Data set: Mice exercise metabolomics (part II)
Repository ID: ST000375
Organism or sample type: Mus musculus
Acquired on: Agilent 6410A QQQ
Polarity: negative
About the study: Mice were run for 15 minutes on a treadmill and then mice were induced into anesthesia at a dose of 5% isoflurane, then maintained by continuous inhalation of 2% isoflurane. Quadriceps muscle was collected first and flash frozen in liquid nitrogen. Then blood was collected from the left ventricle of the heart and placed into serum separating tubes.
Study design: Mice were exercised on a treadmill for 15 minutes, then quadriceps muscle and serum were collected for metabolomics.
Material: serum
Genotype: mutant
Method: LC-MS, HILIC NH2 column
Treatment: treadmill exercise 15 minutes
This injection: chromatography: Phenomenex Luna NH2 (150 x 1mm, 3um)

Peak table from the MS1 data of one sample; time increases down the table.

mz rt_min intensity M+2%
241.223 28.79 1.0e3 -
198.958 28.79 8.3e2 -
227.209 28.81 1.5e3 -
257.825 28.81 9.7e2 -
327.023 28.81 8.8e2 -
311.913 28.81 8.5e2 -
274.056 28.82 1.2e3 -
230.992 28.82 8.7e2 -
248.050 28.84 1.2e3 -
314.910 28.84 9.9e2 -
249.040 28.86 3.8e3 -
275.111 28.86 8.9e2 -
339.045 28.89 1.0e3 -
330.920 28.91 1.5e3 -
177.048 28.91 1.2e3 -
157.128 28.92 2.7e3 -
364.894 28.92 1.2e3 -
171.148 28.94 1.8e3 -
287.921 28.94 1.2e3 -
176.050 28.96 2.8e3 -
193.061 28.96 1.7e3 -
330.926 28.96 1.7e3 -
274.060 28.96 1.4e3 -
257.829 28.96 8.9e2 -
271.165 28.96 8.4e2 -
194.911 28.97 3.4e3 -
258.929 28.97 2.8e3 -
336.904 28.97 1.9e3 -
272.889 28.97 1.8e3 -
174.962 28.97 1.2e3 -
214.919 28.97 8.4e2 -
312.915 28.99 1.6e3 -
136.941 29.02 1.8e3 -
325.024 29.02 1.7e3 -
209.073 29.02 1.1e3 -
271.160 29.04 9.3e2 -
195.040 29.06 8.7e2 -
327.025 29.07 1.1e3 -
263.058 29.09 1.4e3 -
199.176 29.09 1.3e3 -
121.035 29.09 1.2e3 -
280.991 29.09 9.3e2 -
724.487 29.14 1.3e3 -
330.982 29.14 1.2e3 -
311.917 29.14 8.3e2 -
171.144 29.16 1.7e3 -
177.047 29.17 1.2e3 -
119.033 29.19 2.7e3 -
234.008 29.19 9.3e2 -
274.057 29.21 1.3e3 -
250.986 29.21 9.3e2 -
121.032 29.21 8.8e2 -
193.058 29.22 2.0e3 -
725.999 29.22 1.3e3 -
272.887 29.24 1.9e3 -
330.922 29.24 1.8e3 -
364.893 29.24 1.2e3 -
271.091 29.26 9.0e2 -
314.909 29.27 9.8e2 -
293.184 29.27 8.7e2 -
288.914 29.29 3.7e3 -
230.991 29.29 8.9e2 -
261.061 29.31 2.9e3 -
256.241 29.31 1.3e3 -
326.034 29.31 8.5e2 -
725.496 29.32 1.6e3 -
339.039 29.32 1.4e3 -
195.815 29.32 1.3e3 -
209.943 29.32 1.2e3 -
214.920 29.32 8.7e2 -
241.222 29.32 8.3e2 -
258.926 29.34 2.9e3 -
280.989 29.34 1.1e3 -
275.117 29.36 8.9e2 -
174.958 29.37 1.3e3 -
417.079 29.37 1.3e3 -
726.501 29.37 1.0e3 -
255.828 29.37 8.6e2 -
129.098 29.39 8.4e2 -
248.047 29.41 1.4e3 -
134.899 29.42 1.9e3 -
227.204 29.42 1.7e3 -
329.099 29.42 8.3e2 -
261.060 29.44 2.9e3 -
199.806 29.44 9.8e2 -
121.035 29.44 8.8e2 -
115.077 29.46 1.2e3 -
173.959 29.46 1.0e3 -
197.812 29.47 1.9e3 -
241.220 29.47 8.7e2 -
129.094 29.47 8.3e2 -
265.154 29.49 2.3e3 -
345.094 29.49 1.2e3 -
250.982 29.51 8.5e2 -
257.929 29.52 9.2e2 -
494.970 29.52 8.3e2 -
271.164 29.52 8.2e2 -
256.237 29.54 1.1e3 -
208.075 29.56 2.4e3 -
248.050 29.56 1.3e3 -
214.916 29.56 9.1e2 -
173.963 29.59 9.5e2 -
193.059 29.62 2.1e3 -
339.038 29.66 1.4e3 -
326.031 29.66 9.0e2 -
494.975 29.66 8.4e2 -
744.956 29.67 9.7e2 -
115.081 29.71 1.4e3 -
199.177 29.71 1.2e3 -
310.907 29.71 9.3e2 -
177.045 29.72 1.5e3 -
143.112 29.74 1.5e3 -
196.908 29.74 1.2e3 -
195.817 29.76 1.5e3 -
195.038 29.77 9.4e2 -
330.977 29.79 9.3e2 -
283.269 29.81 3.0e3 -
287.915 29.81 1.4e3 -
326.037 29.82 8.8e2 -
325.023 29.86 1.9e3 -
332.922 29.86 8.3e2 -
256.244 29.89 1.6e3 -
274.056 29.89 1.2e3 -
174.961 29.89 1.1e3 -
314.910 29.92 1.2e3 -
275.112 29.92 8.2e2 -
130.999 29.94 9.3e2 -
258.925 29.96 3.2e3 -
171.142 29.96 1.8e3 -
173.967 29.96 1.1e3 -
59.018 29.97 1.3e3 -
248.048 29.99 1.5e3 -
199.177 29.99 9.9e2 -
241.220 30.01 8.9e2 -
724.495 30.01 8.6e2 -
115.081 30.02 1.4e3 -
199.809 30.02 9.2e2 -
307.010 30.02 8.1e2 -
194.910 30.04 3.0e3 -
261.063 30.06 3.2e3 -
248.045 30.06 1.3e3 -
209.074 30.06 1.2e3 -
312.912 30.07 2.0e3 -
726.501 30.07 9.2e2 -
274.054 30.12 1.3e3 -
345.090 30.12 9.0e2 -
121.033 30.12 8.6e2 -
195.037 30.14 1.0e3 -
288.913 30.16 3.5e3 -
199.174 30.16 1.7e3 -
256.241 30.16 1.2e3 -
274.058 30.17 1.4e3 -
330.922 30.17 1.3e3 -
199.809 30.19 1.0e3 -
235.183 30.21 1.3e3 -
280.988 30.22 9.8e2 -
330.976 30.22 9.1e2 -
230.989 30.22 8.9e2 -
694.959 30.22 8.2e2 -
724.485 30.26 9.0e2 -
136.940 30.29 1.4e3 -
738.501 30.29 8.6e2 -
265.151 30.31 1.9e3 -
209.939 30.31 1.4e3 -
257.822 30.31 9.1e2 -
134.898 30.32 1.8e3 -
130.996 30.34 1.0e3 -
284.270 30.34 8.7e2 -
339.038 30.36 1.4e3 -
336.902 30.37 1.7e3 -
330.978 30.37 9.2e2 -
725.998 30.41 1.3e3 -
129.095 30.41 1.0e3 -
209.070 30.47 1.3e3 -
364.894 30.47 1.1e3 -
327.019 30.47 8.8e2 -
329.097 30.51 9.8e2 -
195.815 30.52 1.5e3 -
160.845 30.52 9.2e2 -
310.906 30.52 8.3e2 -
173.962 30.57 1.2e3 -
230.990 30.59 9.0e2 -
214.916 30.59 8.1e2 -
327.024 30.61 9.0e2 -
195.037 30.62 8.6e2 -
280.991 30.62 8.1e2 -
258.928 30.64 2.4e3 -
234.927 30.67 1.8e3 -
274.054 30.69 1.2e3 -
234.004 30.69 1.0e3 -
171.144 30.81 1.6e3 -
235.187 30.81 1.2e3 -
124.012 30.82 9.3e2 -
208.078 30.84 1.9e3 -
177.046 30.84 1.3e3 -
209.074 30.84 1.3e3 -
250.043 30.84 8.3e2 -
250.985 30.84 8.2e2 -
157.128 30.86 2.7e3 -
263.059 30.86 1.6e3 -
